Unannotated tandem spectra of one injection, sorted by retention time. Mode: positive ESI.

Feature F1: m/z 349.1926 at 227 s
Product m/z  Height
347.181  100
153.088  82
105.024  69
289.138  67
259.860  60
183.073  55
105.067  54
220.107  52
160.038  51
125.062  49
183.167  49
207.103  48
209.096  48
99.047  47
122.069  47
200.793  47
95.083  46
100.104  46

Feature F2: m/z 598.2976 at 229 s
Product m/z  Height
184.073  100
595.342  25
124.999  22
168.076  15
596.342  13
161.058  13
151.074  12
181.081  11
291.118  11
233.079  11
323.069  10
397.207  10
129.068  10
185.074  9
341.149  9
598.298  9
321.115  9
226.091  9

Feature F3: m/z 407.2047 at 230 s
Product m/z  Height
251.125  100
407.206  79
293.139  32
233.110  30
389.196  27
265.135  26
405.226  22
405.188  22
365.226  21
179.078  21
221.127  19
209.076  17
252.125  17
363.185  16
121.992  16
137.097  15
196.151  15
199.881  15

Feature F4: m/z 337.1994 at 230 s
Product m/z  Height
337.196  100
335.182  27
318.163  17
107.048  16
131.083  16
155.055  13
164.152  12
181.066  12
114.056  12
131.051  12
194.032  12
117.067  12
291.159  12
128.963  11
141.094  11
181.087  11
124.879  11
137.090  11

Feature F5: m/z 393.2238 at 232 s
Product m/z  Height
393.225  100
375.217  26
391.205  25
185.092  21
245.137  18
121.060  18
121.101  15
135.081  14
181.047  14
191.142  13
215.114  13
383.145  13
183.027  12
141.091  12
144.081  12
176.181  12
391.138  12
109.054  12

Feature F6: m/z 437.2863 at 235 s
Product m/z  Height
437.285  100
435.228  37
435.273  19
145.097  13
419.266  11
221.113  9
240.079  9
123.042  9
210.080  8
135.080  7
121.071  7
420.279  7
119.017  6
137.058  6
251.127  6
335.182  6
92.031  6
51.913  6

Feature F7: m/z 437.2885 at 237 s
Product m/z  Height
437.286  100
435.239  73
419.281  16
377.236  13
265.143  12
131.083  11
208.076  11
434.246  10
420.282  10
199.094  9
351.174  9
321.167  9
151.066  8
217.169  8
117.068  8
133.103  8
292.205  8
167.072  8

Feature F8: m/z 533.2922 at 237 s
Product m/z  Height
533.298  100
347.181  30
335.183  29
107.047  21
477.226  21
163.114  20
137.060  20
517.309  20
327.167  20
531.272  20
293.134  19
165.094  19
327.134  19
337.201  19
103.070  18
233.117  18
173.093  17
269.140  17

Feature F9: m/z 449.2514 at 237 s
Product m/z  Height
449.246  100
139.074  29
227.129  26
433.256  24
447.236  22
209.122  21
335.141  21
123.077  20
109.097  19
249.139  19
447.283  19
267.156  19
431.218  19
162.067  19
237.113  18
147.121  17
335.186  16
209.075  15

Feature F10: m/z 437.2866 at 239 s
Product m/z  Height
437.285  100
435.234  57
435.270  31
419.278  13
149.098  10
335.190  9
393.213  8
378.193  8
419.230  8
265.142  8
391.215  8
230.124  7
183.107  7
262.826  6
278.123  6
165.095  6
277.195  6
159.118  6

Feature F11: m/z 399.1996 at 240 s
Product m/z  Height
399.199  100
168.085  18
159.119  17
285.100  17
97.065  17
153.055  14
96.991  13
221.057  13
115.052  13
156.061  13
105.070  13
187.182  12
324.128  12
335.211  12
144.057  12
253.139  12
259.087  12
196.139  12

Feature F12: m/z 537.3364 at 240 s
Product m/z  Height
537.336  100
535.319  49
534.305  12
477.281  10
517.323  10
233.114  9
131.083  9
419.231  8
277.085  8
535.375  8
239.143  7
167.072  7
249.145  7
419.198  7
151.033  7
479.301  7
519.316  7
437.243  7

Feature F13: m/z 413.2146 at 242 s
Product m/z  Height
413.218  100
167.067  24
411.262  22
118.038  20
163.075  20
125.064  20
411.207  17
199.111  15
160.804  14
205.124  14
131.054  14
148.089  14
178.084  14
192.039  14
154.127  13
204.159  13
123.086  13
157.098  13

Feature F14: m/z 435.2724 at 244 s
Product m/z  Height
435.271  100
433.256  9
335.184  8
249.105  8
417.264  8
149.074  7
265.146  7
419.275  7
117.065  7
134.095  7
167.070  7
107.086  6
418.266  6
247.079  6
433.216  6
124.034  5
397.392  5
137.025  5

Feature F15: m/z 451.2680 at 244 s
Product m/z  Height
451.265  100
335.184  58
449.252  25
433.261  20
251.120  11
377.194  11
391.210  11
393.234  11
180.073  10
309.172  10
336.185  9
394.229  9
121.064  9
333.206  8
251.160  8
333.169  8
151.114  8
252.158  8

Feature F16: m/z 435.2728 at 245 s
Product m/z  Height
435.272  100
335.181  15
433.248  12
167.067  8
417.264  7
419.264  6
251.126  6
251.158  4
311.667  4
254.163  4
333.211  4
153.095  4
191.103  4
326.129  4
410.867  4
417.218  4
317.173  4
377.222  4

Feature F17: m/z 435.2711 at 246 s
Product m/z  Height
435.271  100
433.250  13
335.186  12
251.127  10
417.267  7
377.229  6
135.046  6
221.075  5
121.062  5
95.066  4
181.046  4
291.128  4
131.113  4
235.107  4
389.174  4
124.052  4
336.191  4
320.185  4

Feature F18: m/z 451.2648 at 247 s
Product m/z  Height
451.267  100
335.183  74
449.250  36
393.227  21
349.199  20
433.254  16
336.185  14
377.197  13
391.250  12
152.092  11
251.081  9
133.104  9
309.164  9
267.152  9
251.124  9
293.135  9
233.112  8
320.216  8

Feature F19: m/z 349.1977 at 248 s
Product m/z  Height
349.199  100
251.120  13
149.093  11
224.024  7
96.096  7
201.052  7
131.047  7
154.095  7
117.038  7
204.097  7
288.320  7
258.192  7
262.060  7
133.060  6
174.092  6
197.177  6
107.080  6
159.044  6

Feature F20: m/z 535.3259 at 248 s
Product m/z  Height
535.320  100
519.319  33
533.283  31
533.314  28
393.267  16
261.110  14
175.108  13
295.174  13
336.198  12
379.209  12
517.329  12
242.135  12
191.098  12
347.152  11
219.131  11
517.295  10
105.072  10
213.163  9

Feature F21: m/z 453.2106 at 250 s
Product m/z  Height
451.267  100
453.206  48
209.079  34
251.122  25
265.100  24
433.255  23
165.092  15
405.215  15
183.102  15
213.118  15
450.252  14
147.082  13
335.181  13
434.261  13
309.170  13
135.026  11
362.214  11
291.150  11

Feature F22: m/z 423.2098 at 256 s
Product m/z  Height
423.212  100
421.253  32
152.041  20
421.153  18
212.080  18
183.119  17
290.185  15
261.107  14
351.188  14
223.064  14
171.017  13
193.083  13
136.091  13
151.115  12
184.089  12
193.128  12
363.179  12
241.041  12

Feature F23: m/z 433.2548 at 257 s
Product m/z  Height
433.257  100
91.053  23
132.057  19
317.190  17
165.056  17
261.110  17
249.147  16
149.059  15
209.088  15
167.073  15
181.051  15
431.230  15
413.221  14
208.073  14
377.238  14
133.064  13
213.092  13
221.108  13

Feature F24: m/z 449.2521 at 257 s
Product m/z  Height
449.252  100
333.170  42
447.268  26
171.105  24
363.218  24
293.170  20
391.216  20
351.213  20
167.070  19
389.235  18
191.107  18
433.250  18
434.270  17
267.160  17
431.226  17
179.065  16
261.148  16
251.126  16

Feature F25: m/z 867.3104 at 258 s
Product m/z  Height
181.049  100
167.069  34
642.210  25
325.117  24
119.084  22
191.069  22
416.139  19
641.218  19
865.484  19
411.239  18
235.105  18
417.157  18
369.143  17
623.359  17
111.082  17
145.101  16
165.059  16
309.112  16

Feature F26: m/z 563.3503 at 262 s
Product m/z  Height
563.351  100
561.335  91
155.111  22
335.088  19
333.157  19
560.303  19
407.198  18
547.317  18
167.068  18
198.136  17
223.102  16
449.289  16
191.107  16
251.120  16
337.163  16
543.330  15
363.222  15
227.130  15

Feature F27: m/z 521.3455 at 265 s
Product m/z  Height
521.340  100
519.297  68
519.329  61
191.104  14
503.289  12
142.083  10
161.096  9
501.285  9
221.149  9
364.207  9
120.097  9
207.099  9
518.282  8
503.272  8
518.315  8
133.099  8
504.335  8
375.258  8

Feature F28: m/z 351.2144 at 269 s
Product m/z  Height
351.214  100
171.077  26
105.065  19
163.834  17
228.105  17
141.068  16
133.099  16
135.082  15
332.205  15
228.129  15
91.055  15
144.088  15
177.133  15
203.031  14
115.055  14
147.044  14
169.070  14
229.064  14

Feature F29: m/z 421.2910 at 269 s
Product m/z  Height
419.240  100
421.287  34
361.228  29
403.282  20
261.153  20
279.159  14
262.070  13
363.225  13
291.100  13
401.227  13
402.299  12
232.079  12
390.466  12
197.082  11
174.136  11
254.128  11
150.061  11
163.114  11

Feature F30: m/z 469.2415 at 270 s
Product m/z  Height
469.244  100
467.232  37
150.093  22
163.108  22
184.107  21
183.103  20
245.121  20
158.105  20
181.050  19
171.100  19
269.130  17
179.078  17
125.093  16
133.030  16
171.041  16
195.096  16
289.222  16
135.086  15

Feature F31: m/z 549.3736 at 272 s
Product m/z  Height
549.376  100
335.186  51
547.355  40
349.194  28
547.268  23
227.125  16
336.186  15
251.129  15
347.180  13
475.227  13
277.138  12
409.224  12
171.107  12
277.177  12
291.190  12
291.164  12
281.171  11
375.259  11

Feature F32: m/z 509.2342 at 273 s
Product m/z  Height
509.233  100
507.302  55
507.264  24
107.086  21
151.078  19
251.130  19
506.313  17
93.074  15
325.202  15
244.135  15
131.083  15
69.023  14
227.087  14
391.207  14
173.126  14
189.130  14
193.093  13
193.122  13

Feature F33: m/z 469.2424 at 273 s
Product m/z  Height
469.237  100
467.253  56
125.091  25
227.123  25
93.069  21
241.142  20
416.228  20
320.362  20
183.126  19
179.108  19
223.099  19
67.899  19
112.113  19
151.110  19
207.099  19
210.141  19
301.248  19
103.056  18

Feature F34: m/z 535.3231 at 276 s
Product m/z  Height
419.235  100
535.322  90
184.073  87
533.302  73
420.236  48
335.184  40
477.277  30
310.180  27
319.155  23
391.212  23
197.135  23
518.316  22
163.112  22
221.086  22
349.211  21
193.113  19
265.178  19
351.213  19

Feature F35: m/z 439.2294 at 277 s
Product m/z  Height
439.228  100
436.271  37
437.290  26
123.048  21
119.085  21
122.062  21
142.078  20
191.109  19
225.114  18
249.182  18
203.110  15
236.127  14
107.059  14
144.905  14
238.126  14
108.038  13
211.101  13
109.064  13

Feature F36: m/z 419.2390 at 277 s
Product m/z  Height
419.238  100
417.228  17
417.268  13
361.230  10
304.154  9
211.095  7
107.089  7
249.100  7
205.087  7
227.135  6
245.090  6
229.141  6
375.250  6
119.084  6
109.065  5
303.158  5
301.155  5
118.071  5

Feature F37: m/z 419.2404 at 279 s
Product m/z  Height
419.239  100
417.231  13
233.112  12
91.055  8
229.151  8
417.259  7
211.095  6
303.156  6
171.105  6
109.103  6
105.070  5
123.044  5
160.056  5
279.205  5
228.270  5
187.836  4
188.854  4
186.120  4

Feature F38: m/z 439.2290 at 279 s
Product m/z  Height
439.228  100
437.258  38
93.069  24
134.934  18
252.135  18
220.139  16
221.158  15
241.137  15
293.029  15
125.100  15
423.244  15
181.098  15
195.098  15
246.077  15
105.977  14
203.166  14
250.861  14
365.166  14

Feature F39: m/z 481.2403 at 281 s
Product m/z  Height
481.242  100
479.252  26
170.105  23
478.329  21
125.095  18
251.201  18
289.147  17
189.129  17
461.257  16
479.216  15
185.081  15
181.087  15
131.092  14
137.062  14
274.112  14
138.051  14
437.234  14
127.112  14

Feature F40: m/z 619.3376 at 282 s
Product m/z  Height
617.368  100
603.390  78
227.126  64
616.328  58
353.190  53
183.107  50
415.228  49
171.101  46
345.182  46
181.091  45
268.159  43
394.225  42
167.105  42
277.174  42
333.213  42
421.264  42
441.249  42
334.211  41

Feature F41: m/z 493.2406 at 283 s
Product m/z  Height
493.241  100
491.290  13
249.111  12
267.122  9
375.219  7
167.023  7
429.300  6
323.141  6
249.195  5
437.272  5
105.069  5
339.236  5
157.101  5
195.122  5
273.171  5
325.176  5
175.140  4
149.132  4

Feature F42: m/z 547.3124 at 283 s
Product m/z  Height
545.343  100
335.186  87
171.101  76
227.128  66
333.168  64
335.221  63
139.074  51
251.121  50
163.110  49
125.059  49
189.120  49
125.096  46
363.180  46
530.335  45
191.105  44
449.261  44
199.112  44
157.096  43

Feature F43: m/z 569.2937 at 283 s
Product m/z  Height
569.292  100
566.369  59
567.327  44
381.185  35
567.370  34
409.213  29
323.173  28
139.077  27
227.130  27
369.215  26
277.178  24
565.381  24
343.143  23
351.189  23
275.127  22
125.095  21
251.121  21
119.089  20

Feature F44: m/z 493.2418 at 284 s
Product m/z  Height
493.246  100
491.295  38
119.082  29
267.159  24
331.180  21
419.277  21
235.155  21
181.122  21
131.090  20
255.172  20
151.074  20
211.068  19
211.143  18
137.061  17
267.132  17
209.079  16
305.174  16
490.314  16

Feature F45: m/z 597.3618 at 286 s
Product m/z  Height
597.359  100
595.344  20
353.231  16
579.345  14
594.378  13
595.288  12
277.179  10
594.333  10
227.117  10
218.110  10
409.263  9
419.204  9
111.042  9
335.216  9
147.044  8
245.140  8
193.123  8
347.175  7

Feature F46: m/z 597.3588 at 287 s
Product m/z  Height
597.361  100
595.347  12
335.214  10
423.200  10
479.286  9
109.099  8
423.195  8
267.159  7
227.133  7
249.140  7
335.174  7
201.083  7
93.068  6
191.107  6
175.074  6
107.047  6
579.351  6
293.138  6

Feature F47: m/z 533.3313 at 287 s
Product m/z  Height
165.123  100
531.293  97
377.188  86
333.169  84
335.186  82
227.128  79
531.369  67
279.154  66
209.119  61
473.255  54
517.309  52
477.289  50
277.179  49
317.169  48
249.112  48
365.150  48
309.160  47
261.140  46

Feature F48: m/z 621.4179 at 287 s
Product m/z  Height
621.417  100
619.375  74
333.198  22
619.305  20
335.225  18
227.133  18
393.222  17
336.224  16
335.184  15
283.120  15
603.377  14
449.219  14
209.119  14
336.181  14
229.151  13
210.109  13
365.133  13
601.358  13

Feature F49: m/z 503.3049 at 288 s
Product m/z  Height
503.300  100
501.303  30
315.147  17
259.130  16
291.168  16
174.134  16
378.167  14
477.280  14
156.078  13
175.150  13
227.058  13
105.067  13
144.095  13
91.053  12
171.112  12
261.109  12
387.224  12
107.084  12

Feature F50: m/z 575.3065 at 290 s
Product m/z  Height
227.127  100
171.101  84
419.239  78
557.283  67
573.323  66
365.141  57
391.204  55
335.177  50
215.115  41
393.215  39
519.310  38
280.216  37
463.237  36
477.270  35
275.196  35
147.077  34
161.089  34
387.206  33

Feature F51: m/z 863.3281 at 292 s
Product m/z  Height
177.054  100
145.029  50
178.060  30
117.036  29
151.075  22
179.101  20
137.058  19
184.071  19
395.200  18
175.077  17
190.094  17
203.110  17
125.097  16
355.145  16
189.084  16
271.122  15
507.292  15
307.092  15

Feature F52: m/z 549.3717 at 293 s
Product m/z  Height
549.373  100
547.355  62
547.294  14
191.104  12
321.172  11
293.177  10
193.121  10
251.122  10
183.115  10
279.175  9
419.240  9
347.216  9
251.166  9
333.198  9
307.186  8
267.159  8
309.172  7
149.095  7

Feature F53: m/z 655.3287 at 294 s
Product m/z  Height
655.332  100
653.350  58
211.093  38
93.071  24
125.098  23
227.127  21
153.089  20
107.083  20
317.171  20
467.227  18
319.145  18
321.184  17
336.206  17
161.098  17
456.251  16
608.294  16
133.110  16
507.752  16

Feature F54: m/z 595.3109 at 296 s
Product m/z  Height
593.337  100
335.187  61
407.234  61
365.138  60
377.199  54
351.212  51
349.202  48
277.148  48
403.243  47
219.074  47
107.087  46
592.327  46
307.152  43
379.213  43
387.236  40
245.141  40
353.248  38
351.176  37

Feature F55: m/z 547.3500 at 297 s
Product m/z  Height
545.345  100
305.167  43
431.282  37
531.380  36
362.238  36
267.155  32
337.204  32
207.090  31
359.238  31
193.121  29
418.269  28
333.203  28
447.285  28
109.104  27
491.254  27
347.182  27
335.176  26
235.132  26

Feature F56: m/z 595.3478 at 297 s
Product m/z  Height
595.347  100
593.335  45
205.119  32
351.214  31
245.144  27
137.102  26
405.233  26
407.243  26
171.123  24
228.126  23
378.199  22
223.128  22
249.152  21
262.139  20
408.252  20
277.179  19
409.259  19
177.061  19

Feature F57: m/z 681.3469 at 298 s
Product m/z  Height
681.343  100
184.073  39
679.453  24
679.396  22
125.095  21
211.095  17
679.325  15
493.249  14
285.181  13
153.090  12
679.358  12
171.102  11
221.099  11
212.098  10
367.212  10
121.098  10
334.201  10
245.138  10

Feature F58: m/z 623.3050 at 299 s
Product m/z  Height
623.301  100
209.079  34
435.199  26
621.372  24
437.219  21
621.400  19
435.263  11
211.095  11
436.204  11
210.088  10
620.374  10
147.115  9
251.133  8
433.218  8
619.376  8
603.389  8
293.167  8
185.129  8

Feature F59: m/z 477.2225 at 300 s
Product m/z  Height
477.223  100
405.196  48
475.263  32
475.314  32
131.087  30
333.178  28
105.030  26
217.125  26
145.098  26
173.099  25
198.980  22
275.157  22
261.097  21
379.195  18
335.187  18
175.074  17
101.026  17
145.066  17

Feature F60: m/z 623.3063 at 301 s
Product m/z  Height
623.308  100
209.076  37
435.196  35
621.415  32
620.382  22
210.074  21
621.385  19
436.203  18
437.210  16
125.101  14
621.293  14
206.084  12
373.206  12
322.199  12
236.999  11
335.193  11
298.199  10
318.192  10

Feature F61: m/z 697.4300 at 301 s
Product m/z  Height
697.428  100
509.320  22
145.100  18
695.399  16
495.309  14
327.147  14
95.088  13
367.178  13
147.120  13
694.431  13
149.091  12
184.073  11
335.194  11
105.069  11
397.203  10
217.124  10
679.420  10
510.331  10

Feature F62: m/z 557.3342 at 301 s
Product m/z  Height
167.108  100
211.066  95
109.107  88
153.092  87
211.131  83
555.248  78
145.096  73
163.112  72
227.130  72
319.197  71
139.077  70
389.222  70
111.078  69
401.223  65
169.104  64
97.103  61
119.092  61
147.116  60

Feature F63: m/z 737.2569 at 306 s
Product m/z  Height
737.261  100
397.223  56
735.432  42
734.482  42
543.201  36
419.243  35
137.094  34
229.149  34
191.103  33
735.357  31
465.197  30
221.122  28
305.135  27
483.315  27
733.452  27
420.223  27
353.195  26
735.342  25

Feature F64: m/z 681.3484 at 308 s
Product m/z  Height
681.342  100
493.246  32
184.074  23
494.252  20
437.211  15
267.119  14
679.337  13
337.239  13
209.123  13
679.396  12
211.094  12
163.111  11
194.090  11
438.213  11
271.147  10
491.233  10
221.149  9
337.196  9

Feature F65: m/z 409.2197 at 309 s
Product m/z  Height
409.221  100
116.055  19
404.300  18
189.116  18
153.097  18
235.132  17
129.020  17
129.083  16
74.013  15
111.046  15
158.070  15
131.090  14
339.812  14
60.996  14
95.087  14
249.006  14
265.130  14
267.090  14

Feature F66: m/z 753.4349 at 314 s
Product m/z  Height
753.441  100
751.489  56
565.339  40
751.431  28
579.360  23
750.458  23
749.459  23
175.074  22
419.289  21
125.090  21
580.359  19
367.201  19
749.426  19
163.113  18
349.186  18
121.103  18
137.058  17
447.307  17

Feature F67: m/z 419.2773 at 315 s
Product m/z  Height
419.276  100
417.255  17
182.105  12
205.124  12
353.146  11
93.072  11
375.255  10
205.085  10
170.923  9
199.111  9
219.131  9
145.102  9
166.096  9
93.997  9
202.105  9
233.071  9
241.093  8
253.111  8

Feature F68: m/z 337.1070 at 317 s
Product m/z  Height
337.104  100
105.036  17
106.033  14
106.051  12
105.067  12
58.893  12
160.992  11
147.985  11
197.018  11
91.053  11
130.079  11
163.114  10
121.021  10
107.086  9
257.043  9
260.125  9
117.062  9
271.085  9

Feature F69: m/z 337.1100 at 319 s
Product m/z  Height
105.033  100
178.998  97
95.083  63
209.122  60
113.942  59
222.153  59
213.876  58
209.085  55
165.018  53
316.226  53
147.981  52
149.100  52
223.081  47
165.140  46
179.976  46
255.083  46
106.035  45
118.008  45

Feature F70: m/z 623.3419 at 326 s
Product m/z  Height
623.342  100
621.383  61
621.340  50
107.083  48
435.235  48
209.113  30
293.199  25
184.070  23
283.093  23
437.211  22
119.049  21
103.133  21
205.120  20
339.249  20
203.138  20
206.154  19
77.904  19
166.058  19

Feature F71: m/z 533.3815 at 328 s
Product m/z  Height
533.382  100
531.357  37
279.193  21
277.178  18
125.093  11
151.071  11
196.100  11
366.265  10
193.119  10
245.143  10
277.149  10
336.214  9
361.240  9
279.157  9
337.105  9
225.102  9
317.172  9
193.152  8

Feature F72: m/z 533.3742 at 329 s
Product m/z  Height
533.378  100
531.362  47
277.176  20
227.123  18
530.308  14
347.181  12
279.196  12
125.096  11
191.101  11
375.247  11
177.091  10
253.209  9
123.075  9
253.155  9
307.747  9
477.305  9
308.185  9
531.516  9

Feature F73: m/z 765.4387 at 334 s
Product m/z  Height
765.438  100
577.333  56
227.130  32
763.446  30
351.216  29
437.209  27
609.334  22
267.117  21
184.071  19
763.394  19
352.206  18
521.303  17
147.117  17
237.148  17
277.180  17
525.310  16
578.332  16
409.224  16

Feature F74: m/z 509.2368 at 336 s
Product m/z  Height
509.237  100
437.217  82
365.193  33
295.316  24
438.219  24
507.288  24
507.329  20
184.074  19
183.119  18
307.155  17
135.079  17
331.178  14
179.068  14
338.171  14
226.061  14
147.121  13
507.220  13
201.128  12

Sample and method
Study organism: Homo sapiens
Acquired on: maXis
Study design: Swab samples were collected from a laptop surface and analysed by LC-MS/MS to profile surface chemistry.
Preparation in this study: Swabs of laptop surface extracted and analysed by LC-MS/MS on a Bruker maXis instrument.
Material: laptop surface swab
Setting: laptop surface
Study: laptop v3
